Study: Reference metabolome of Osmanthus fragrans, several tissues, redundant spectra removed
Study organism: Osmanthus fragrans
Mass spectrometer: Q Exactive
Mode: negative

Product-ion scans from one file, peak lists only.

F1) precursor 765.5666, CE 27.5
293.2117,4%
453.3369,12%
471.3472,100%
472.3509,16%

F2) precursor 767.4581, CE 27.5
59.0137,13%
183.1390,6%
211.1336,100%
212.1367,6%
253.0927,5%
277.2168,65%
278.2203,5%
447.2222,8%

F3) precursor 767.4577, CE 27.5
277.2167,100%
278.2206,11%
447.2234,4%

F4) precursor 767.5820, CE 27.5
171.1025,8%
277.2168,12%
295.2274,55%
296.2306,5%
471.3472,100%
472.3509,16%

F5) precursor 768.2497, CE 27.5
113.0244,5%
133.0294,41%
135.0451,6%
161.0243,100%
162.0278,5%
768.2496,23%

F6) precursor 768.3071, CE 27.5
61.9882,100%

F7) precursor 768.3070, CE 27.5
61.9882,100%

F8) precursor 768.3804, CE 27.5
61.9882,100%

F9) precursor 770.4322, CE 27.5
61.9882,100%

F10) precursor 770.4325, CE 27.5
61.9882,100%

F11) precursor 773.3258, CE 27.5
96.9600,100%

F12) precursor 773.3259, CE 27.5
96.9600,100%

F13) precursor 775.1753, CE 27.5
96.9600,100%

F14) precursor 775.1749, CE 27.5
96.9600,100%

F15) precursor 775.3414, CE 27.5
96.9600,100%

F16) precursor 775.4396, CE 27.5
61.9881,100%
70.8838,23%
116.9287,48%
148.1344,14%
279.2346,20%
396.9314,17%

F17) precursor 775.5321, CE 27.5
61.9883,100%

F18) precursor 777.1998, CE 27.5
78.9589,100%
96.9695,9%
133.0293,6%
135.0450,6%
152.9956,26%
161.0242,19%
171.0061,15%
777.1998,52%

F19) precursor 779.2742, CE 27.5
150.0321,7%
153.0919,76%
165.0555,8%
193.0504,7%
195.0663,5%
197.0816,100%
198.0850,5%

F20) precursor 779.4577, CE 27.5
59.0137,23%
101.0245,5%
195.1387,9%
205.1230,8%
223.1336,100%
224.1370,7%
253.0926,9%
277.2168,92%
278.2203,9%
459.2216,14%

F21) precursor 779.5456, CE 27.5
275.2011,6%
293.2119,13%
467.3157,11%
485.3264,100%
486.3303,17%

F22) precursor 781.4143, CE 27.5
121.0294,4%
136.0164,82%
151.0399,100%
152.0432,4%
342.1097,5%
357.1337,99%
358.1369,10%

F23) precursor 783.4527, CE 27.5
59.0137,8%
183.1389,5%
195.1393,4%
211.1338,100%
212.1375,6%
253.0928,14%
275.2014,4%
293.2120,62%
294.2156,6%
447.2230,10%

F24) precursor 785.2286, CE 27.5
59.0137,5%
85.0295,4%
113.0244,10%
133.0295,38%
135.0451,13%
161.0242,100%
162.0275,5%
179.0347,4%
267.0658,5%
279.0661,6%
282.0897,5%
294.0892,5%
323.0551,5%
338.0792,6%
341.1027,6%
353.1024,42%
354.1057,4%
623.1963,17%
755.2542,6%
785.2297,34%

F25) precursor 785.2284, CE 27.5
59.0137,5%
71.0138,5%
113.0243,8%
133.0294,34%
135.0451,14%
161.0242,100%
162.0278,5%
267.0674,5%
294.0894,4%
338.0783,6%
341.1017,6%
353.1022,36%
354.1060,4%
623.1970,18%
755.2524,5%
785.2292,32%

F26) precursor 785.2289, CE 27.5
113.0244,9%
133.0294,41%
135.0451,23%
161.0242,100%
162.0276,5%
179.0347,6%
623.1973,8%
785.2284,46%

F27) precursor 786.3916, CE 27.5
61.9882,100%
723.3958,4%

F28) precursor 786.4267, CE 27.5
61.9882,100%

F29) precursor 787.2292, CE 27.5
69.0345,5%
93.0344,4%
121.0293,9%
149.0242,63%
164.0477,52%
173.0451,10%
191.0556,6%
223.0607,100%
224.0641,6%
389.1076,6%
397.1131,49%
398.1173,5%

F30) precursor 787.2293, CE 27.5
85.0294,7%
191.0558,100%
353.0872,16%

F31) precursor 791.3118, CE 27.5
59.0137,85%
223.1335,54%
267.1233,100%
268.1264,9%

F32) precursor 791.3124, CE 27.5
59.0137,82%
223.1337,53%
267.1233,100%
268.1262,9%

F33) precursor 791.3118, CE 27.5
59.0137,85%
223.1335,54%
267.1233,100%
268.1264,9%

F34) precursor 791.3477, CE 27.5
96.9600,12%
133.0293,15%
134.0373,10%
135.0451,100%
161.0242,35%
179.0347,49%
515.1400,9%
791.3480,47%

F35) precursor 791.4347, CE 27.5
61.9882,100%
64.0742,16%
96.9252,16%
96.9598,15%
102.0916,13%
133.0297,18%
152.9961,16%
161.0242,32%
195.9073,13%
211.1338,61%
234.2560,15%
236.0194,13%
293.2117,41%
471.3488,46%
791.4321,63%

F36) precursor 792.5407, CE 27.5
469.3315,11%
487.3422,100%
488.3455,16%

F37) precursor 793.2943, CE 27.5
73.0294,7%
99.9257,11%
116.9285,100%
116.9723,8%
117.0192,11%
117.9286,5%

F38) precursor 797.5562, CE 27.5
111.0814,11%
197.1180,49%
209.1549,5%
291.1964,17%
309.2068,100%
310.2112,10%
469.3326,10%
487.3421,67%
488.3446,12%

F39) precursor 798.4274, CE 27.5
61.9882,100%

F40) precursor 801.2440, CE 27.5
85.0294,6%
163.0400,5%
177.0191,12%
191.0558,100%
353.0873,17%
447.1499,7%

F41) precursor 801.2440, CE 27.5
85.0294,6%
163.0400,5%
177.0191,12%
191.0558,100%
353.0873,17%
447.1499,7%

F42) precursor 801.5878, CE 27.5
279.2325,100%
280.2360,9%

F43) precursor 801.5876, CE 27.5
295.2271,5%
313.2379,100%
314.2412,9%
487.3422,22%

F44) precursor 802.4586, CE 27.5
61.9883,100%

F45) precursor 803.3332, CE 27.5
67.0188,4%
93.0345,25%
111.0450,4%
137.0243,5%
155.0347,4%
155.1076,23%
161.0242,5%
173.0452,100%
199.0975,11%
373.1496,61%
374.1530,5%

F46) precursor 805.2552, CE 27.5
121.0294,9%
122.0375,5%
134.0372,73%
135.0459,7%
137.0242,8%
149.0243,15%
149.0606,14%
150.0320,38%
160.0164,9%
161.0244,7%
165.0554,36%
175.0398,13%
178.0269,18%
193.0503,100%
194.0539,5%
195.0659,17%
282.0893,7%
341.1023,28%
371.1124,9%
389.1235,27%
609.1815,22%
805.2568,7%

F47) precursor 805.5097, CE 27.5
195.1388,8%
223.1337,5%
253.0926,18%
275.2011,6%
293.2119,100%
294.2151,9%

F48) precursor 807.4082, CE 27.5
61.9882,100%
121.0300,19%
131.0121,16%
277.2166,46%
278.2193,24%
280.1636,16%
300.3523,16%
357.1341,20%
376.2133,16%
446.6527,18%
463.1675,18%
591.7681,15%
751.0580,17%

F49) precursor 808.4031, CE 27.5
78.9590,100%
96.9695,8%
152.9957,93%
234.0768,16%
255.2326,32%
409.2351,9%
552.1625,7%
808.4032,60%

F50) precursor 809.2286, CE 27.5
133.0294,13%
151.0035,5%
285.0401,100%
286.0435,8%

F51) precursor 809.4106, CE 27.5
121.0294,5%
136.0164,26%
151.0035,15%
151.0398,36%
166.0269,43%
181.0504,44%
357.0971,8%
372.1209,6%
387.1442,100%
388.1477,10%

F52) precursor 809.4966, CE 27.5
61.9882,79%
109.9122,46%
244.9284,39%
277.2173,100%
547.5374,37%
606.8663,36%

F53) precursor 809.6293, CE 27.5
455.3523,100%
456.3555,17%

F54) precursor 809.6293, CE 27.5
455.3523,100%
456.3557,15%

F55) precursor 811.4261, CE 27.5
59.0136,4%
61.9882,8%
96.9599,10%
133.0294,40%
134.0376,10%
135.0451,17%
161.0242,100%
162.0277,6%
649.3734,80%
650.3770,20%
811.4266,33%

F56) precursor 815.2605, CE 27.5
85.0294,6%
191.0558,100%
353.0872,17%

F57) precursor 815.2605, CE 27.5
85.0294,6%
191.0558,100%
353.0871,18%

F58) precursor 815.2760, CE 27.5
134.0373,13%
149.0606,100%
150.0321,9%
150.0640,4%
165.0555,7%
175.0398,4%
193.0504,16%
425.1447,10%
469.1346,9%
619.2020,7%

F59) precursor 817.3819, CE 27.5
59.0137,100%
61.9882,25%
141.0169,55%
277.2160,6%
359.2187,5%
397.1338,10%
437.1263,4%

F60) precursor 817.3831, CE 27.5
59.0137,100%
141.0168,54%
277.2174,5%
359.2202,5%
397.1342,12%
437.1271,4%

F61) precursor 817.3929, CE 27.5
61.9882,61%
96.9602,29%
116.9287,15%
119.0504,21%
121.0293,29%
145.0296,40%
164.0818,16%
181.0707,35%
213.2417,17%
329.1396,100%
617.3856,23%
635.3889,28%
777.7645,23%

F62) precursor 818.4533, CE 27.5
61.9882,100%

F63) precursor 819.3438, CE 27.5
121.0294,13%
122.0374,6%
134.0373,81%
137.0243,5%
149.0242,18%
149.0606,13%
150.0321,41%
160.0164,10%
164.0477,4%
165.0555,42%
175.0398,12%
178.0268,17%
193.0503,100%
194.0536,4%
195.0660,19%
282.0894,9%
341.1023,34%
371.1129,10%
389.1236,30%
623.2700,27%
624.2723,4%
